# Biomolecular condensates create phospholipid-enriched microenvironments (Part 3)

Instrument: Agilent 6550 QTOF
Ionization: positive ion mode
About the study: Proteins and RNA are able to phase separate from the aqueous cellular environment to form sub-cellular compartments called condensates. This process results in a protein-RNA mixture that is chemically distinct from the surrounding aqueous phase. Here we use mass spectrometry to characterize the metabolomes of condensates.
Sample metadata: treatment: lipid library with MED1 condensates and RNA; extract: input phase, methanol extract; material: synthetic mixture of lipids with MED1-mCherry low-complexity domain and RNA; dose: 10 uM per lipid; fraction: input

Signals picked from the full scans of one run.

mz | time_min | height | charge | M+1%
304.212 | 0.14 | 2.0e3 | - | -
355.256 | 0.16 | 2.4e3 | - | -
484.468 | 0.16 | 1.4e3 | - | -
439.377 | 0.21 | 2.8e3 | - | -
427.430 | 0.21 | 1.3e3 | - | -
471.385 | 0.21 | 1.3e3 | - | -
568.492 | 0.21 | 1.3e3 | - | -
273.224 | 0.23 | 2.2e3 | - | -
119.085 | 0.23 | 1.6e3 | - | -
430.387 | 0.23 | 1.5e3 | - | -
296.265 | 0.24 | 1.4e3 | - | -
512.500 | 0.24 | 1.1e3 | - | -
199.097 | 0.26 | 1.7e3 | - | -
268.198 | 0.26 | 1.2e3 | - | -
427.315 | 0.26 | 1.2e3 | - | -
409.333 | 0.28 | 1.3e3 | - | -
373.277 | 0.28 | 1.3e3 | - | -
163.148 | 0.28 | 1.3e3 | - | -
343.301 | 0.29 | 3.1e3 | - | -
327.224 | 0.29 | 2.0e3 | - | -
259.208 | 0.29 | 1.7e3 | - | -
430.316 | 0.29 | 1.6e3 | - | -
235.205 | 0.29 | 1.6e3 | - | -
267.267 | 0.29 | 1.5e3 | - | -
509.459 | 0.29 | 1.4e3 | - | -
568.529 | 0.29 | 1.1e3 | - | -
497.435 | 0.33 | 1.6e3 | - | -
159.158 | 0.33 | 1.3e3 | - | -
397.335 | 0.34 | 3.7e3 | - | -
315.271 | 0.34 | 2.9e3 | - | -
225.221 | 0.34 | 1.9e3 | - | -
385.385 | 0.34 | 1.8e3 | - | -
388.268 | 0.34 | 1.8e3 | - | -
469.442 | 0.34 | 1.5e3 | - | -
466.463 | 0.34 | 1.1e3 | - | -
483.420 | 0.36 | 1.9e3 | - | -
566.549 | 0.36 | 1.8e3 | - | -
436.342 | 0.36 | 1.7e3 | - | -
438.396 | 0.36 | 1.7e3 | - | -
250.181 | 0.36 | 1.6e3 | - | -
